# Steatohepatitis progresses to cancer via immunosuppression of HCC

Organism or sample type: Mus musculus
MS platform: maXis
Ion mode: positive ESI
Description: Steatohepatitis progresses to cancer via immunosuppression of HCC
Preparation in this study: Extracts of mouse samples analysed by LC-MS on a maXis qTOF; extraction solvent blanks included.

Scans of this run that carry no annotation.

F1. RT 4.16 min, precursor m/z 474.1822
86.0946;0.09
136.0861;0.05
169.0940;0.05
225.0804;0.05
247.0819;0.10
251.0921;0.10
253.1176;0.06
269.1052;0.17
270.1128;0.05
271.1206;0.06
333.1756;0.18
343.0981;0.04
351.1865;0.39
355.1767;0.05
369.1939;0.33
370.1965;0.08
414.1644;0.05
433.1595;0.18
434.1636;0.05
445.2877;0.06
451.1030;0.09
451.1671;1.00
452.1736;0.17
453.1610;0.05
453.8622;0.05
454.2297;0.05
472.2383;0.06
472.2920;0.05

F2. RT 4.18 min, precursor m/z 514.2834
120.0854;0.15
123.0551;0.19
126.0233;0.40
143.1155;0.15
159.1138;0.15
171.0771;0.16
173.1260;0.19
183.1148;0.17
209.1337;0.27
211.1472;0.17
227.1471;0.16
255.1706;0.17
294.2299;0.16
315.1920;0.19
335.2358;0.26
353.2514;0.30
432.2465;0.30
460.2546;0.37
462.2603;0.45
478.2616;0.28
480.2661;0.16
492.7780;0.17
496.2241;0.15
496.2670;1.00
497.2747;0.24
498.2890;0.19
510.2512;0.16
514.2902;0.59

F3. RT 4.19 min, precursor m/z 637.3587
132.9893;0.09
172.1078;0.10
185.1293;0.12
215.1441;0.08
227.1246;0.10
257.1281;0.16
258.1057;0.09
263.1347;0.09
299.1316;0.10
307.1845;0.13
309.2026;0.11
343.1654;0.26
344.1756;0.22
348.2025;0.08
392.1690;0.11
466.2318;0.63
467.1948;0.13
467.2386;0.44
468.2478;0.29
469.2573;0.11
548.3208;0.08
591.3197;1.00
592.3226;0.33
593.3234;0.10
613.0754;0.08
634.3628;0.10
634.6075;0.09
637.3568;0.67

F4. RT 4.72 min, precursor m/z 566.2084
347.7409;0.03
353.2416;0.04
357.1705;0.03
371.2556;0.07
391.1916;0.04
407.1868;0.11
409.2046;0.18
410.2134;0.06
411.2425;0.04
415.2200;0.06
425.1979;0.05
427.0559;0.03
427.2153;0.54
428.2187;0.15
429.2263;0.04
445.2255;0.67
446.2294;0.15
447.2362;0.03
463.2361;0.12
464.2355;0.06
516.7560;0.03
525.1833;0.39
526.1832;0.10
527.1584;0.04
543.1922;1.00
544.1981;0.21
545.1898;0.06
547.1982;0.04

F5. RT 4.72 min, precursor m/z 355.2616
81.0675;0.09
121.1003;0.08
128.0695;0.05
157.1049;0.11
159.1230;0.14
161.1328;0.08
173.1301;0.15
178.1603;0.05
189.1626;0.06
198.1828;0.05
199.1455;0.11
200.1964;0.05
201.1580;0.05
202.9677;0.05
207.1377;0.10
213.1646;0.08
221.1520;0.11
245.1459;0.05
245.1616;0.06
254.2007;0.10
280.3187;0.06
296.2438;0.05
317.3658;0.07
319.1802;0.05
324.1355;0.05
337.2546;0.09
353.2400;0.16
355.2618;1.00

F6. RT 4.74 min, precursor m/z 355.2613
93.0716;0.13
95.0869;0.10
105.0711;0.10
116.0718;0.10
121.1002;0.10
133.1049;0.11
143.0688;0.11
145.1005;0.20
147.1248;0.12
159.1130;0.12
173.1333;0.11
189.1239;0.11
211.1817;0.15
213.1592;0.30
235.1431;0.10
245.1510;0.10
261.1797;0.12
275.2026;0.10
287.1607;0.15
288.1668;0.12
291.2274;0.13
295.2306;0.14
300.2076;0.12
301.2071;0.13
322.6510;0.12
353.2066;0.21
353.2397;0.30
355.2649;1.00

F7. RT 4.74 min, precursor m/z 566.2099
135.1132;0.07
187.0982;0.07
199.1021;0.07
218.1004;0.09
255.1039;0.08
303.1730;0.08
353.2542;0.09
371.2545;0.10
389.1798;0.07
389.2664;0.07
409.2034;0.25
427.2137;0.50
428.2109;0.10
430.3141;0.07
445.2243;0.42
446.2267;0.15
459.1829;0.07
463.2336;0.07
469.2889;0.11
489.1513;0.09
494.1682;0.07
509.9942;0.07
525.1838;0.49
526.1782;0.07
543.1929;1.00
544.1932;0.43
545.1965;0.15
557.8149;0.07

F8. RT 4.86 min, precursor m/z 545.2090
213.1656;0.12
216.1465;0.13
355.2599;1.00
356.2718;0.26
373.2282;0.13
373.2754;0.24
374.2739;0.14
393.2056;0.35
407.1638;0.20
410.1786;0.29
411.2202;0.33
412.2284;0.15
427.2021;0.13
429.2294;0.39
429.3095;0.19
445.1943;0.14
447.2437;0.32
454.9395;0.15
462.2160;0.14
468.3647;0.14
498.4840;0.22
498.9956;0.13
501.2626;0.12
527.1956;0.62
528.2130;0.22
542.2498;0.20
543.1641;0.18
545.2081;0.61

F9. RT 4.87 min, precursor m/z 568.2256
355.2653;0.03
373.2735;0.03
393.2093;0.30
394.2123;0.07
411.2196;0.44
412.2273;0.06
429.2296;0.24
430.2361;0.07
431.2412;0.03
447.2428;0.15
448.2453;0.06
465.2539;0.03
487.3077;0.02
488.3012;0.02
491.1791;0.06
509.1892;0.09
510.1862;0.02
527.1974;0.67
528.2037;0.19
529.2028;0.05
545.2087;1.00
546.2126;0.20
547.2089;0.08
548.2197;0.02
563.2117;0.02

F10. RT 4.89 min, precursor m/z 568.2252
355.2758;0.04
373.2727;0.05
393.2086;0.22
394.2146;0.05
409.1961;0.02
411.2191;0.29
412.2214;0.08
413.2188;0.02
413.2631;0.02
429.2323;0.24
430.2368;0.06
447.2409;0.17
448.2448;0.04
465.2499;0.04
469.2908;0.05
487.3075;0.03
491.1843;0.04
509.1844;0.07
527.1975;0.48
528.2059;0.13
529.2061;0.04
545.2089;1.00
546.2149;0.27
547.2023;0.06
563.2200;0.03
568.2232;0.02

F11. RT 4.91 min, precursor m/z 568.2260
355.2597;0.02
373.2766;0.04
393.2089;0.21
394.2290;0.03
395.2251;0.02
411.2216;0.28
412.2241;0.13
429.2295;0.25
430.2404;0.05
431.2279;0.03
447.2380;0.14
448.2469;0.06
465.2532;0.07
469.2973;0.04
487.2991;0.08
488.3084;0.04
491.1794;0.04
509.1883;0.10
510.1924;0.04
527.2006;0.44
528.1998;0.10
531.2971;0.03
545.2096;1.00
546.2089;0.15
547.2098;0.05
549.1991;0.03
549.2965;0.03
563.2210;0.05

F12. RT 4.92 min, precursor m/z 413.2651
98.0610;0.06
99.0766;0.07
121.0900;0.09
131.0879;0.06
152.0207;0.08
161.0953;0.09
163.1477;0.07
187.1427;0.07
193.0461;0.11
196.1097;0.06
197.1324;0.08
204.1035;0.08
212.1363;0.07
261.1486;0.06
285.2309;0.07
286.0557;0.10
300.0963;0.07
313.2081;0.08
316.8958;0.07
317.1865;0.06
356.1315;0.07
367.2640;0.08
379.2733;0.07
379.3015;0.10
382.1641;0.09
398.3035;0.07
403.7270;0.07
413.2591;1.00

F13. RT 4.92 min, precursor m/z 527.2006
81.0705;0.14
119.0832;0.12
194.1269;0.11
223.1660;0.17
293.1407;0.10
299.1835;0.12
329.1400;0.10
355.2680;0.12
356.2683;0.17
360.0821;0.11
373.2608;0.17
379.2562;0.15
393.2050;0.49
409.3007;0.13
411.2253;0.43
412.2287;0.17
413.2146;0.17
413.2666;0.92
414.2664;0.35
415.2660;0.16
415.3168;0.18
422.3452;0.11
429.2310;0.55
447.2390;0.24
511.2243;0.20
524.3091;0.26
525.3055;0.15
527.2005;1.00

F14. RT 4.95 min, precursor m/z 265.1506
81.0697;0.47
109.1035;0.50
115.0727;0.30
133.1050;0.37
134.0164;0.35
136.0602;0.35
141.1603;0.28
143.0765;0.34
145.0966;0.28
161.0936;0.29
165.0733;0.36
176.0731;0.66
178.0736;0.33
187.0914;0.63
188.1013;0.38
193.0621;0.38
213.1128;0.33
215.1198;0.90
222.1109;0.34
224.1294;0.86
233.0898;0.50
233.1252;0.54
234.1440;0.33
236.1343;0.29
252.1165;0.44
253.1052;0.41
254.1415;1.00
263.1526;0.85

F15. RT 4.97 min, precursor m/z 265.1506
81.0724;0.49
82.0654;0.31
113.0501;0.31
121.1081;0.34
125.0979;0.34
144.0611;0.36
157.0648;0.38
158.1083;0.31
161.0622;0.32
197.0905;0.32
205.1087;0.40
205.1609;0.39
206.1097;1.00
215.1226;0.32
216.0795;0.52
223.0616;0.36
223.1126;0.75
224.1191;0.59
225.1192;0.36
231.1024;0.48
232.1167;0.41
240.1071;0.34
243.1272;0.40
244.0244;0.32
249.1671;0.32
254.8935;0.38
263.1482;0.59
263.1974;0.39

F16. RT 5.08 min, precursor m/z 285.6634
95.0891;0.13
97.9901;0.11
121.0993;0.16
133.1009;0.11
143.0527;0.14
186.1373;0.15
197.1073;0.14
200.1154;0.16
205.1153;0.17
206.1125;0.61
214.1195;0.12
215.1181;0.47
224.1243;1.00
225.1182;0.15
233.1234;0.57
242.1340;0.81
245.1425;0.15
251.0966;0.15
251.1376;0.83
254.1413;0.13
257.2435;0.13
260.1449;0.58
263.1479;0.39
265.1508;0.16
269.1489;0.29
272.1540;0.90
274.1566;0.25
283.1640;0.15

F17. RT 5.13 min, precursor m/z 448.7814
145.1027;0.17
181.1216;0.14
199.1407;0.13
337.2571;0.14
355.2596;0.55
356.2668;0.14
373.2746;0.36
391.2831;0.38
392.2478;0.15
392.7406;0.17
401.2405;0.21
410.2595;0.40
410.7594;0.18
411.2186;0.24
412.2205;0.16
413.2937;0.16
419.2582;0.21
419.7547;0.15
420.2724;0.14
428.2659;0.25
429.2330;0.44
430.2347;0.27
431.3121;0.16
437.2746;0.68
437.7796;0.17
438.2879;0.19
445.2714;0.16
447.2396;1.00

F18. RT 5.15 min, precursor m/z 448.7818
161.1313;0.17
225.1727;0.19
245.1559;0.18
259.1756;0.18
271.1649;0.17
271.2022;0.19
311.2003;0.15
335.2386;0.28
353.2480;0.58
354.2492;0.30
355.2592;1.00
357.2734;0.15
371.2600;0.31
373.2736;0.56
389.2692;0.62
401.2534;0.17
410.2533;0.25
411.2199;0.36
413.3049;0.16
419.2544;0.18
419.7608;0.25
428.2633;0.32
429.2278;0.52
431.3147;0.24
436.2675;0.17
437.2704;0.71
445.2288;0.17
447.2409;0.93

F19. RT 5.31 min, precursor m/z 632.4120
123.1154;0.05
124.0732;0.06
159.1154;0.06
195.1337;0.05
199.1470;0.06
222.1151;0.07
232.0710;0.05
295.1445;0.06
319.2155;0.07
336.1257;0.05
355.2597;0.25
373.2705;0.12
386.2288;0.06
391.1382;0.05
391.2825;0.10
402.9844;0.05
412.2144;0.08
429.2299;0.21
430.2249;0.12
446.2651;0.06
447.2407;0.28
448.2459;0.11
465.2498;0.20
517.6265;0.06
605.3794;0.18
605.8746;0.08
623.4038;0.08
632.4116;1.00

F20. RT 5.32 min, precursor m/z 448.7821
201.1651;0.14
205.1649;0.16
261.1437;0.12
295.1005;0.12
309.1429;0.14
317.7734;0.12
348.2669;0.19
353.2293;0.21
355.2608;0.29
356.2570;0.23
371.2597;0.18
373.2693;0.17
393.2003;0.18
410.2537;0.16
410.7599;0.15
411.2286;0.15
413.2231;0.13
419.2608;0.15
428.2560;0.20
429.2315;0.64
430.2369;0.20
436.7643;0.19
437.2715;0.39
437.7723;0.16
438.7726;0.18
446.2779;0.91
446.7735;0.17
447.2426;1.00

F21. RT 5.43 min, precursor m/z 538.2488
132.1036;0.25
135.0022;0.26
135.0764;0.20
147.0765;0.30
154.0727;0.22
173.1331;0.18
213.0314;0.18
223.1583;0.20
258.1175;0.21
268.9308;0.17
273.1855;0.18
280.1048;0.26
327.1541;0.20
357.2688;0.26
423.2197;0.19
434.1513;0.19
463.2362;0.32
492.2230;0.20
498.4922;1.00
498.9976;0.20
502.3362;0.27
503.9518;0.19
505.3003;0.22
520.2526;0.32
522.3028;0.18
523.2879;0.19
535.1840;0.18
535.3244;0.22

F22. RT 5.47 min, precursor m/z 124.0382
113.9694;0.07
119.0313;0.08
124.0370;1.00

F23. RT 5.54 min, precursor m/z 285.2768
88.1189;0.14
134.0476;0.10
150.0592;0.19
159.0566;0.10
164.0780;0.10
167.0305;0.15
174.0811;0.10
177.0756;0.14
187.0839;0.09
190.0933;0.14
196.1053;0.09
198.1458;0.11
199.1031;0.13
205.1074;0.30
214.1120;0.56
219.0730;0.13
223.0468;0.09
223.1169;1.00
224.1177;0.10
231.0666;0.10
232.1210;0.94
241.1240;0.99
242.1263;0.43
250.1263;0.13
253.1385;0.43
257.2484;0.23
262.1439;0.26
267.1435;0.10

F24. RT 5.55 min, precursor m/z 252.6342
87.0431;0.29
94.0797;0.40
97.0638;0.31
104.0742;0.53
105.0479;0.33
135.1121;0.39
155.0793;0.26
169.1088;0.26
173.0041;0.15
184.0745;0.53
185.9551;0.15
204.1035;0.64
210.1081;0.42
219.1208;0.24
223.1180;0.44
227.9458;0.25
228.9242;0.46
229.0010;0.28
232.1126;0.46
235.0842;0.35
237.1246;0.35
241.1256;1.00
250.1307;0.68
251.0508;0.26
251.1175;0.38

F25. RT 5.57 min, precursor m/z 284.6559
97.0665;0.26
135.1080;0.19
137.1344;0.26
141.9950;0.19
142.0782;0.18
157.1276;0.18
181.0952;0.19
185.0856;0.19
195.0845;0.35
200.1122;0.19
202.0921;0.29
205.1061;0.88
209.1196;0.21
210.1259;0.19
214.1116;0.53
223.1159;0.98
229.0933;0.21
232.1188;1.00
241.1248;0.94
243.0631;0.18
245.1370;0.23
250.1366;0.78
253.1370;0.83
257.2438;0.48
262.1451;0.28
270.7978;0.19
271.1475;0.63
283.1398;0.29

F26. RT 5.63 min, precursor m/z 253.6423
89.0584;0.26
97.0682;0.25
107.0833;0.22
116.9718;0.17
132.0506;0.23
132.9623;0.19
134.0290;0.20
143.0815;0.24
168.0820;0.24
169.0669;0.20
177.0899;0.47
179.0388;0.16
185.1346;0.18
187.0895;0.17
206.1127;0.22
214.9870;0.17
215.1175;0.27
217.0735;0.29
224.1192;1.00
227.1355;0.19
231.0839;0.18
233.1286;0.82
233.9162;0.20
236.1404;0.26
242.1342;0.76
243.0891;0.18
245.1369;0.21
251.1398;0.23

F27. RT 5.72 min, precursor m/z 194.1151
101.0225;0.08
120.0793;0.08
126.9720;0.09
133.0888;0.09
135.0022;0.10
135.0463;0.10
139.0760;0.08
150.9187;0.05
188.0209;0.06
190.9846;0.04
194.1158;1.00

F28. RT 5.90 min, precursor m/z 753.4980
81.0697;0.03
133.1036;0.04
135.1108;0.03
161.1318;0.06
169.1024;0.02
175.1474;0.07
189.1621;0.05
201.1605;0.05
204.1875;0.02
221.1477;0.04
257.2204;0.03
275.2028;0.03
279.2301;0.25
280.2336;0.08
309.0999;0.02
339.2641;0.09
357.2768;1.00
358.2809;0.21
359.2544;0.02
359.2804;0.04
373.2685;0.02
374.2843;0.02
375.2880;0.11
449.2623;0.04
477.3182;0.02
708.7520;0.03

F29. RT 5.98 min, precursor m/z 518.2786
225.1035;0.07
251.1771;0.08
333.1223;0.06
337.2053;0.13
339.1590;0.06
361.2626;0.07
395.2239;0.34
413.2358;0.40
414.2363;0.25
431.2469;0.36
432.2384;0.06
433.2503;0.08
449.1720;0.06
449.2540;0.33
450.2607;0.11
465.2486;0.13
467.2640;0.22
468.2884;0.06
477.2567;0.08
477.3905;0.06
485.2804;0.07
494.2392;0.12
495.2608;1.00
496.2655;0.16
499.0027;0.06
510.6122;0.08
513.2682;0.06
515.3497;0.07

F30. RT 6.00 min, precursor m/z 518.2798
86.0052;0.13
141.0889;0.17
145.1589;0.13
221.1449;0.20
227.1354;0.14
231.0762;0.22
241.1841;0.14
316.2086;0.15
319.1765;0.16
373.2147;0.17
383.2863;0.16
395.2171;0.35
398.1849;0.14
413.2430;0.27
414.2313;0.23
416.2070;0.15
431.2414;0.77
432.2455;0.22
447.2357;0.15
449.2529;0.38
453.1822;0.14
469.2518;0.14
477.2437;0.28
493.2335;0.21
495.2565;1.00
496.2697;0.20
515.3085;0.21
516.3105;0.18

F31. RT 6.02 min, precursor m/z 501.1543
107.0475;0.51
123.0077;0.12
139.0393;0.13
165.0174;0.13
177.0170;0.75
201.0656;0.12
216.0983;0.12
239.1213;0.20
242.0527;0.12
243.0676;0.16
243.1458;0.13
259.0554;0.29
267.0689;0.23
271.0593;0.40
301.0715;0.32
313.0674;0.40
349.1077;0.13
353.2566;0.12
371.7282;0.13
377.0946;0.28
383.0583;0.12
395.1147;0.85
396.1288;0.13
407.1086;1.00
408.1030;0.13
461.1952;0.15
483.9425;0.13
501.1471;0.56

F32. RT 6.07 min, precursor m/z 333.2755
84.0831;0.26
111.1139;0.19
118.0770;0.37
125.0496;0.20
132.9900;0.27
149.0569;0.19
157.0995;0.21
177.0549;0.19
187.0734;0.25
199.1428;0.21
209.0338;0.22
211.1329;0.28
213.1283;0.23
227.1081;0.21
229.1912;0.24
250.2568;0.35
282.1654;0.22
299.2021;0.24
299.2801;0.24
313.1391;0.30
316.2878;0.28
320.1639;0.26
320.6664;0.21
325.1942;0.33
331.2142;0.20
331.2554;0.35
331.6779;0.26
333.2786;1.00

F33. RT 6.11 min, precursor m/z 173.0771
104.0041;0.07
130.9971;0.09
131.9284;0.13
132.1018;0.05
143.0079;0.09
149.9611;0.12
162.9671;0.06
173.0766;1.00

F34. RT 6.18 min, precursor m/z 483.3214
81.0714;0.12
95.0864;0.16
123.1205;0.12
147.0905;0.12
162.1146;0.12
188.0698;0.13
209.1605;0.12
223.1737;0.13
254.2012;0.13
270.1648;0.15
279.2302;1.00
319.2981;0.17
335.1826;0.15
337.2537;0.14
342.2844;0.12
352.0304;0.12
435.2496;0.30
435.2999;0.13
437.2580;0.14
464.2791;0.17
466.2539;0.15
466.2934;0.67
467.3037;0.14
469.7527;0.14
480.3505;0.54
481.1921;0.19
481.3501;0.16
483.3181;0.74

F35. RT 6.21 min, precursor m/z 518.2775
229.1565;0.04
255.2953;0.03
339.2253;0.04
355.1914;0.03
373.2264;0.03
375.2121;0.04
395.2262;0.27
396.2265;0.09
413.2343;0.35
414.2434;0.05
418.2344;0.03
431.2463;0.30
432.2468;0.10
449.2009;0.04
449.2529;0.16
450.2585;0.07
467.2648;0.31
468.2785;0.08
469.2560;0.03
477.2523;0.08
494.1250;0.03
495.2642;1.00
496.2663;0.14
497.2783;0.04
498.4901;0.03
501.3205;0.04
507.9869;0.04
513.2759;0.08

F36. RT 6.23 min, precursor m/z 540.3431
135.1202;0.08
142.0253;1.00
143.0206;0.06
161.1333;0.11
162.1341;0.08
175.1489;0.04
181.0608;0.04
229.1165;0.04
233.0221;0.04
334.1912;0.04
339.9709;0.04
346.2099;0.05
353.2526;0.04
374.2361;0.04
399.3240;0.28
400.3334;0.10
413.2328;0.04
431.2434;0.05
441.2949;0.05
442.1989;0.04
475.2774;0.05
498.4886;0.10
499.0161;0.06
504.3138;0.06
507.5186;0.06
521.3058;0.04
523.3594;0.05
540.3488;0.06

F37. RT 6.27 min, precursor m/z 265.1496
93.0654;0.45
97.0980;0.42
109.0993;0.36
123.1170;0.43
129.0717;0.35
150.0606;0.41
157.1036;0.42
165.0865;0.43
170.0732;0.53
171.0813;0.32
181.1091;0.36
185.1267;1.00
197.1276;0.46
205.0910;0.35
207.0909;0.38
212.1141;0.43
214.0964;0.34
215.0512;0.45
215.1168;0.47
223.1514;0.36
223.9331;0.57
224.1215;0.58
225.1304;0.77
227.0401;0.53
244.1137;0.42
245.1360;0.80
249.0104;0.43
263.1432;0.61

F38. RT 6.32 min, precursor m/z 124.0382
112.0322;0.09
124.0389;1.00

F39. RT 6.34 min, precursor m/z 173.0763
84.9642;0.07
131.9298;0.07
132.9551;0.05
133.0182;0.08
133.9315;0.08
137.9623;0.07
143.9755;0.08
150.0116;0.16
167.9688;0.14
173.0769;1.00

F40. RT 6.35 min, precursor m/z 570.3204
134.9989;0.03
137.0597;0.04
161.0049;0.03
162.1122;1.00
163.1142;0.11
165.1643;0.04
211.0738;0.03
232.9228;0.03
267.1930;0.03
279.1963;0.03
320.1580;0.03
353.4001;0.03
357.2770;0.04
368.2231;0.03
401.2732;0.03
409.2526;0.03
467.1352;0.03
486.2133;0.03
488.3480;0.03
511.2410;0.08
512.2657;0.03
513.2532;0.03
521.2288;0.03
526.4626;0.04
567.2371;0.03
567.2967;0.03
567.3876;0.05
570.3187;0.36

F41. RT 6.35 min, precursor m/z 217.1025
134.8829;0.04
134.9635;0.07
135.9233;0.04
148.9941;0.07
177.9684;0.10
192.9682;0.04
193.0011;0.07
195.0867;0.06
201.1386;0.08
202.1411;0.10
211.1451;0.11
217.1025;1.00

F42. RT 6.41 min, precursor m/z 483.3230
123.0769;0.18
135.0802;0.23
135.1131;0.20
137.1303;0.38
162.1122;0.32
167.1033;0.18
168.8632;0.14
173.1356;0.24
177.1201;0.13
189.1308;0.16
199.1364;0.17
227.0556;0.13
279.2304;1.00
280.2372;0.34
282.2465;0.13
336.2091;0.29
359.2513;0.15
369.2048;0.14
401.2165;0.13
404.1955;0.14
412.2530;0.13
436.2536;0.14
440.8633;0.15
445.1115;0.17
470.3298;0.21
480.2607;0.18
481.2751;0.22
483.3290;0.38

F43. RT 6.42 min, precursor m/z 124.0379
83.0627;0.02
97.0851;0.04
100.0293;0.06
106.0325;0.06
109.0272;0.07
113.9616;0.07
124.0371;1.00

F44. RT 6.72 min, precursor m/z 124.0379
109.0365;0.08
124.0386;1.00

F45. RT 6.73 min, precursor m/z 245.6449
81.0677;0.20
88.0768;0.14
107.0853;0.13
108.1315;0.13
121.0992;0.16
139.1505;0.17
143.0016;0.14
149.0989;0.13
161.1285;0.37
167.0475;0.14
175.0734;0.14
183.0953;0.14
184.0973;0.18
187.1419;0.14
190.0977;0.18
198.1129;0.13
207.1228;0.41
215.1100;0.18
216.1257;0.21
225.0990;0.16
225.1296;0.75
233.0920;0.25
234.1380;1.00
235.1348;0.20
243.1431;0.26

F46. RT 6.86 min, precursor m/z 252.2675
97.0983;0.05
105.0689;0.10
123.0990;0.06
137.1376;0.13
185.9911;0.10
205.0401;0.06
215.0492;0.07
226.9197;0.08
233.0978;0.10
241.0376;0.09
243.0471;0.07
252.2684;1.00

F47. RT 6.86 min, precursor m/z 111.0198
78.0023;0.34
78.9974;0.37
79.0180;0.20
87.0038;0.84
88.0044;0.50
89.0007;0.21
89.9968;0.16
96.0045;0.26
97.0119;0.45
98.0081;0.66
99.0137;1.00
100.0123;0.31
100.0316;0.23
109.0166;0.29

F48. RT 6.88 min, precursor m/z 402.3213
87.0534;0.02
98.0562;0.02
133.0589;0.04
146.0548;0.02
146.0808;0.06
146.1034;0.02
160.1097;0.02
163.1506;0.02
172.1186;0.02
198.0548;0.02
241.1936;0.03
251.1897;0.02
252.2682;0.03
264.2600;0.02
282.2823;0.11
295.1543;0.02
300.2881;0.13
301.2944;0.04
311.0734;0.02
313.1534;0.02
336.2947;0.03
337.1620;0.02
362.1667;0.02
364.2140;0.02
366.3112;0.02
371.1830;0.02
383.2837;0.04
402.3214;1.00

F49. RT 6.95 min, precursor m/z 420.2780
88.0226;0.06
121.1011;0.06
129.0872;0.05
133.1021;0.05
134.0266;1.00
135.0254;0.08
136.0211;0.05
143.0880;0.06
149.1313;0.06
159.1192;0.07
161.1345;0.10
175.1086;0.06
179.0366;0.11
189.1288;0.07
210.0759;0.17
245.1594;0.05
278.8089;0.05
285.2405;0.14
300.2029;0.07
337.2508;0.06
338.2636;0.07
355.2633;0.06
356.2747;0.09
383.2919;0.31
384.2926;0.15
400.3297;0.05
401.3055;0.34
420.2769;0.98

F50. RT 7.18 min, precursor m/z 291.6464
86.0976;0.49
93.0697;0.16
104.1050;0.24
110.9762;0.29
115.9539;0.15
125.0001;0.66
152.9890;0.17
154.9393;0.17
162.9504;0.46
163.0420;0.26
165.0205;0.15
173.0112;0.16
181.0146;0.15
183.0453;0.14
184.0385;0.18
184.0740;1.00
188.8828;0.22
203.0372;0.15
211.0878;0.14
211.9270;0.17
213.9576;0.23
229.1516;0.14
240.1005;0.72
241.1068;0.15
242.0951;0.16
255.1322;0.25
267.9504;0.18
284.0064;0.18

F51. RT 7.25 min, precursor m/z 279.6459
83.0877;0.28
84.0402;0.30
86.0969;0.29
88.0423;0.29
104.0793;0.32
112.9904;0.44
116.9740;0.30
124.9963;0.35
131.0014;0.29
135.1089;0.30
136.9296;0.73
158.0378;0.28
162.9486;0.38
166.9977;0.28
184.0749;0.76
195.1353;0.39
198.9195;0.31
199.9727;0.29
202.9775;0.28
206.0132;0.34
216.9750;0.28
234.9878;0.28
235.1103;0.30
240.0988;1.00
240.2684;0.28
245.2300;0.29
251.1045;0.33
271.1434;0.30
